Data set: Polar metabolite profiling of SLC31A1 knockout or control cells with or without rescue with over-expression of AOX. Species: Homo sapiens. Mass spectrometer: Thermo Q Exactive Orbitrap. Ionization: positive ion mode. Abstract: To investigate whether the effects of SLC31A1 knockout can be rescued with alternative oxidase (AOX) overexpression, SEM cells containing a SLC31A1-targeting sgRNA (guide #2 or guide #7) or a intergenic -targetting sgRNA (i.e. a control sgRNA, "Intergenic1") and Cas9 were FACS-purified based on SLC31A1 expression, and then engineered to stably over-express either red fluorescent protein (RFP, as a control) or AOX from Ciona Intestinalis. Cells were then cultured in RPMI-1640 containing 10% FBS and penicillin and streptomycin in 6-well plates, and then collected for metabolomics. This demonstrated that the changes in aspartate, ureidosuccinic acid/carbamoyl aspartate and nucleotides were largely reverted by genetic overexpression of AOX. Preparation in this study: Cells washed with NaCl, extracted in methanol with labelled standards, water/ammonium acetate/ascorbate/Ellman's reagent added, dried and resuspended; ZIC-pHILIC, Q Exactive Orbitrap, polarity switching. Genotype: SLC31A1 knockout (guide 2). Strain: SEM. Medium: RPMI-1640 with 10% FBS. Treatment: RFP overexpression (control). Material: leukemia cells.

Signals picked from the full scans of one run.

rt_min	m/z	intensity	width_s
7.94	323.011	1.2e6	16
7.94	472.109	4.9e5	13
7.94	303.049	4.9e5	12
7.94	298.093	4.3e5	13
7.99	247.058	6.2e6	10
7.99	713.062	1.4e6	9
7.99	204.087	1.3e6	30
7.99	711.065	1.2e6	9
7.99	269.040	1.2e6	10
7.99	715.059	1.1e6	9
7.99	717.056	6.7e5	9
7.99	709.067	6.1e5	9
8.02	192.050	7.2e7	22
8.02	232.081	2.7e6	31
8.02	236.076	1.9e6	12
8.02	438.099	1.7e6	10
8.02	217.082	1.2e6	13
8.02	202.035	1.2e6	13
8.02	174.040	1.1e6	24
8.02	397.072	1.1e6	19
8.02	357.081	1.0e6	19
8.02	191.067	7.0e5	33
8.02	130.050	6.3e5	27
8.02	215.055	6.2e5	25
8.02	392.118	5.4e5	25
8.02	155.045	5.0e5	36
8.02	173.056	4.9e5	67
8.02	244.081	4.8e5	15
8.02	164.055	4.5e5	63
8.02	178.071	4.4e5	18
8.02	366.114	4.3e5	10
8.04	250.092	6.4e6	34
8.04	212.095	2.9e6	82
8.04	294.082	1.7e6	40
8.04	276.071	9.9e5	37
8.04	220.082	7.9e5	57
8.04	166.071	5.7e5	40
8.06	165.087	2.7e6	9
8.06	192.060	4.9e5	24
8.09	235.092	4.8e5	16
8.11	319.076	1.5e6	13
8.21	277.102	7.4e5	18
8.21	141.999	5.1e5	17
8.21	332.075	5.0e5	12
8.24	165.087	3.8e6	12
8.24	291.068	5.5e5	18
8.26	231.097	1.1e6	57
8.29	219.098	3.5e6	17
8.29	247.140	1.1e6	17
8.29	344.107	4.8e5	12
8.31	201.087	5.2e5	18
8.34	203.066	4.9e6	14
8.36	415.083	8.1e5	14
8.39	233.077	2.5e6	12
8.39	215.066	5.7e5	13
8.41	310.113	5.7e5	13
8.44	74.060	7.3e5	12
8.44	121.069	4.3e5	13
8.46	125.076	4.2e6	10
8.46	192.087	1.7e6	15
8.46	86.060	1.3e6	6
8.46	107.065	5.5e5	10
8.46	78.067	5.0e5	12
8.51	132.066	6.3e7	16
8.51	165.088	1.5e7	22
8.51	156.077	9.7e6	21
8.51	133.069	4.0e6	16
8.51	90.055	7.7e5	6
8.51	110.071	4.7e5	18
8.51	114.055	4.5e5	18
8.51	293.086	4.4e5	33
8.54	118.079	1.5e6	21
8.54	164.085	5.8e5	21
8.56	132.076	1.6e7	7
8.56	355.067	5.2e5	16
8.59	441.162	1.8e7	12
8.64	666.129	1.2e6	13
8.64	125.000	5.1e5	7
8.66	258.110	7.9e7	13
8.66	247.092	1.3e6	13
8.66	129.066	6.8e5	12
8.66	184.073	6.7e5	15
8.69	90.055	6.2e6	15
8.69	94.062	1.6e6	13
8.69	430.107	6.8e5	16
8.69	280.102	5.6e5	112
8.69	373.053	4.3e5	9
8.71	104.107	6.0e6	18
8.71	265.103	1.4e6	35
8.71	292.114	5.0e5	22
8.71	232.043	4.6e5	19
8.74	293.098	5.3e6	36
8.74	345.055	1.2e6	19
8.74	335.081	1.1e6	38
8.74	323.094	9.7e5	16
8.74	357.081	5.5e5	15
8.74	204.044	5.3e5	38
8.74	275.076	4.4e5	31
8.76	126.022	2.2e7	15
8.76	251.036	1.1e6	12
8.76	167.048	1.1e6	15
8.76	322.076	6.7e5	25
8.76	168.011	5.8e5	13
8.76	368.081	4.9e5	19
8.79	148.060	2.8e6	33
8.79	194.066	9.5e5	19
8.79	278.086	8.8e5	38
8.79	166.071	6.7e5	38
8.79	351.009	5.1e5	12
8.81	361.056	4.5e6	22
8.81	378.082	1.7e6	27
8.81	360.060	1.1e6	25
8.81	174.040	9.8e5	22
8.84	266.087	5.5e6	13
8.84	141.018	6.8e5	19
8.84	374.129	4.8e5	12
8.86	348.069	1.1e8	12
8.86	333.086	2.8e7	38
8.86	170.058	2.4e7	12
8.86	177.039	3.9e6	19
8.86	110.027	3.1e6	13
8.86	336.089	2.8e6	38
8.86	383.038	1.7e6	33
8.86	131.053	1.3e6	6
8.86	426.047	1.2e6	12
8.86	97.028	9.1e5	12
8.86	236.076	8.1e5	10
8.86	532.088	6.7e5	12
8.86	129.018	6.1e5	19
8.86	291.082	6.0e5	27
8.86	248.076	4.9e5	22
8.86	377.086	4.5e5	25
8.89	136.061	7.2e6	12
8.89	232.081	1.3e6	15
8.91	233.077	2.8e6	15
8.91	146.092	5.8e5	16
8.93	209.077	8.1e5	15
8.93	130.044	5.1e5	7
8.93	382.041	5.0e5	25
8.96	276.071	8.5e5	35
8.96	433.093	7.1e5	30
8.98	130.050	1.0e8	13
8.98	147.076	7.0e7	13
8.98	171.076	5.7e6	13
8.98	148.080	4.4e6	13
8.98	84.044	4.2e6	10
8.98	101.071	1.1e6	10
8.98	363.091	4.2e5	28
9.01	342.102	8.7e5	18
9.01	148.074	5.5e5	13
9.03	664.114	5.9e6	12
9.03	130.046	4.4e5	7
9.03	123.055	4.3e5	38
9.06	263.087	4.7e6	12
9.06	393.102	4.1e6	19
9.06	415.083	7.1e5	21
9.06	493.110	6.8e5	13
9.08	133.061	4.0e7	12
9.08	257.077	3.3e6	19
9.08	87.055	2.7e6	12
9.08	116.034	1.3e6	12
9.08	268.103	7.1e5	43
9.08	245.077	5.5e5	16
9.08	303.081	5.0e5	16
9.11	347.071	5.8e6	21
9.11	249.108	5.2e6	47
9.11	191.066	2.3e6	15
9.11	329.061	1.4e6	21
9.11	239.066	8.9e5	18
9.13	90.055	2.5e6	10
9.13	190.071	4.6e5	12
9.13	301.052	4.4e5	16
9.16	188.055	4.2e5	18
9.18	210.061	8.8e5	35
9.21	294.082	4.5e6	10
9.21	224.076	7.3e5	12
9.21	290.098	4.9e5	9
9.21	364.123	4.3e5	28
9.23	104.071	4.7e6	13
9.23	106.050	1.2e6	6
9.23	74.096	1.0e6	118
9.23	86.060	8.8e5	12
9.23	87.044	8.2e5	10
9.23	180.087	5.5e5	18
9.23	248.124	4.7e5	21
9.26	302.097	8.9e5	16
9.26	118.086	8.5e5	33
9.26	361.182	4.7e5	13
9.28	162.076	1.5e6	19
9.28	83.060	9.8e5	78
9.30	84.044	7.2e6	7
9.33	106.050	1.2e6	10
9.33	508.110	5.5e5	13
9.33	130.045	5.3e5	16
9.35	252.108	8.2e5	12
9.35	131.034	6.5e5	12
9.35	558.164	5.8e5	12
9.35	355.067	5.6e5	13
9.35	130.054	4.7e5	16
9.35	110.057	4.4e5	15
